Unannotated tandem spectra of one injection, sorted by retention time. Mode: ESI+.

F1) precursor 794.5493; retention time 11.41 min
strong (>30%): 495.263 551.333 607.391 608.392 663.451
medium (5-30%): 206.140 261.108 265.083 268.182 299.073 496.367 523.411 552.343 575.500 664.463 701.566 709.479 791.576

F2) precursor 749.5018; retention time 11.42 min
strong (>30%): 474.375 734.593 735.593
medium (5-30%): 207.019 419.246 496.266 496.366 512.360 551.319 553.340 607.395 608.410 610.400 686.439 687.465 746.047 747.323 747.579

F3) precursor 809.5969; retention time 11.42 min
strong (>30%): 809.588
medium (5-30%): 211.094 235.189 238.141 339.289 362.329 381.284 527.359 529.348 553.391 663.451 666.332 685.448 686.439 767.561 774.579 806.627 807.589

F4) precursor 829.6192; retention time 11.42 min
strong (>30%): 225.041 355.073 827.626 829.615
medium (5-30%): 221.080 223.064 253.101 323.206 341.015 359.038 371.093 416.035 529.305 741.638 769.586 781.598 825.627 826.622

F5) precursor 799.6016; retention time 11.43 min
strong (>30%): 195.000 317.210 423.377 519.378 545.343 597.481 608.385 620.470 656.498 709.510 710.506 715.521 726.492 731.568 732.582 755.581 795.623 796.882

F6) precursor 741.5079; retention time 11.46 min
strong (>30%): 741.506
medium (5-30%): 178.981 213.195 259.239 316.227 405.340 439.343 474.376 575.501 590.493 623.500 684.320 685.440 685.535 695.466 701.571 739.424 739.511

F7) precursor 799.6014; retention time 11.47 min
strong (>30%): 731.574 797.626 799.605
medium (5-30%): 325.228 372.235 467.377 477.371 482.425 509.184 519.364 575.499 577.517 590.468 597.482 709.555 743.457 755.878 756.580

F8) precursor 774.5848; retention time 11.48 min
strong (>30%): 355.075 687.505 774.590
medium (5-30%): 193.160 225.113 283.149 299.062 349.285 360.032 362.027 546.413 579.538 645.536 685.500 737.597 745.573 770.603 772.567

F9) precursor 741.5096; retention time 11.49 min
strong (>30%): 741.503
medium (5-30%): 211.126 259.237 273.147 323.310 326.162 377.312 378.309 460.206 487.354 503.322 566.560 577.521 586.572 615.494 617.524 709.582 739.701

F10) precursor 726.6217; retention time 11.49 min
strong (>30%): 433.310 453.359 551.498 685.431 686.437
medium (5-30%): 221.233 243.202 366.231 434.315 454.352 473.250 474.383 495.256 551.319 589.477 604.540 687.430 711.544

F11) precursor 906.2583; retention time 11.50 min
strong (>30%): 239.096 299.063 355.071 356.071 359.026 429.088 430.091
medium (5-30%): 221.088 225.044 240.094 281.048 300.059 357.068 360.029 361.031 373.083 415.039 416.033

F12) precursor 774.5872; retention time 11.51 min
strong (>30%): 299.061 498.380 774.590
medium (5-30%): 195.004 268.995 355.070 491.330 494.343 497.372 513.347 523.323 608.397 615.521 687.512 688.516 706.531 771.602 772.618

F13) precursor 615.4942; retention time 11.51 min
strong (>30%): 615.491
medium (5-30%): 193.085 256.266 270.148 283.260 331.335 342.331 357.057 398.808 458.814 460.363 548.356 612.488 612.541 612.621 613.362 613.516 613.620

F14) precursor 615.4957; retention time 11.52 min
strong (>30%): 615.497
medium (5-30%): 266.997 572.596 583.587 601.525 612.586 613.692

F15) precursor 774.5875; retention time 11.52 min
strong (>30%): 498.375 774.586
medium (5-30%): 195.003 195.019 223.062 299.060 326.194 342.033 355.063 359.031 467.119 491.324 512.353 513.364 599.497 616.498 619.527 631.550

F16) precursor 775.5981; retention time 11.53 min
strong (>30%): 355.068 359.021 775.597
medium (5-30%): 197.078 267.156 299.083 325.302 341.010 343.997 356.063 388.218 521.367 555.030 572.176 685.481 728.608 758.595 773.592

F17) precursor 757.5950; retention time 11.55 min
strong (>30%): 757.596
medium (5-30%): 313.273 339.290 340.288 453.377 477.357 481.387 482.393 501.351 503.361 577.522 599.499
weak (<5%): 455.367 475.328 476.336 480.383 503.400 600.518

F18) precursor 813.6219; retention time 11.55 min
strong (>30%): 557.389 813.623
medium (5-30%): 237.113 265.259 266.124 269.086 287.014 293.057 295.080 351.149 475.328 532.395 621.549 639.480 671.400 757.579 758.599 797.598

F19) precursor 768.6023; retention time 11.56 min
strong (>30%): 474.378 733.562 734.587 735.603 750.573 751.599 766.578
medium (5-30%): 236.146 309.275 413.277 423.333 466.359 475.381 512.350 513.363 519.360 641.510 750.624

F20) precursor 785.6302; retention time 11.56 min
strong (>30%): 783.620 785.629
medium (5-30%): 177.159 184.075 237.074 413.227 444.290 475.389 476.343 503.374 505.379 575.491 615.507 616.501 625.517 629.854 747.660 782.210

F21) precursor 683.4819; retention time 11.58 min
strong (>30%): 551.333 607.393 615.497 616.492
medium (5-30%): 217.154 243.019 366.376 495.281 608.391 613.455 617.510 663.462 663.503 666.629 666.704 667.650 668.636 683.479

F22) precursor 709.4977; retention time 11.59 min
strong (>30%): 641.512 642.515
medium (5-30%): 643.514
weak (<5%): 313.285 327.076 328.225 349.279 378.326 413.340 441.095 471.357 551.499 589.464 599.483 642.118 644.513 706.605 707.437

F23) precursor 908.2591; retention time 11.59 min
strong (>30%): 239.094 299.061 355.071 356.068 359.030 429.086 430.085
medium (5-30%): 225.044 227.037 241.095 300.062 341.015 342.039 357.072 361.028 416.033 419.002 431.088

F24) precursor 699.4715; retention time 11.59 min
strong (>30%): 641.519
medium (5-30%): 209.114 218.166 225.044 341.011 355.076 408.325 409.311 460.300 577.514 599.497 632.663 642.527 643.524 684.666 696.635 697.419 697.620

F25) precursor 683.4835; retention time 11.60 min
strong (>30%): 495.262 551.327 552.335 607.392 615.492 616.494
medium (5-30%): 217.011 217.113 282.285 348.303 366.319 447.282 456.405 496.264 497.278 585.478 608.396 663.450

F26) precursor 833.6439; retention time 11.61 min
strong (>30%): 833.651
medium (5-30%): 241.100 254.092 281.060 299.059 313.125 355.075 375.085 425.308 499.382 517.384 554.339 575.402 629.493 829.608 830.616 831.615 831.676

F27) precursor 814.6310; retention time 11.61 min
strong (>30%): 198.856 279.117 293.065 295.085 439.204 490.403 545.351 706.585 757.598 812.599 814.620
medium (5-30%): 187.152 405.186 504.536 697.490 758.615 789.681 811.834

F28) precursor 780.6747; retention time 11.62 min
strong (>30%): 184.078 223.066 339.289 340.297 356.076 479.373 481.389 482.386 501.352 603.535 604.527 605.547 641.506 745.628 746.660 760.601
medium (5-30%): 247.240 642.534

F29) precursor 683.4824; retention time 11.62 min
strong (>30%): 552.342 615.497 616.503
medium (5-30%): 263.235 328.317 355.060 385.308 425.383 495.259 496.283 505.322 513.277 525.831 551.337 607.387 616.589 662.467 668.642

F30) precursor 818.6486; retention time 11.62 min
strong (>30%): 818.653
medium (5-30%): 202.971 209.122 238.132 314.108 449.288 475.376 546.378 558.387 634.422 646.395 660.515 662.538 688.501 758.606 815.741 816.572 816.907

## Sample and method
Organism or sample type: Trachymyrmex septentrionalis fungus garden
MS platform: maXis
Method: C18 reversed phase, ESI, maXis Q-TOF
Extract: dichloromethane/methanol
Material: fungus garden
Study: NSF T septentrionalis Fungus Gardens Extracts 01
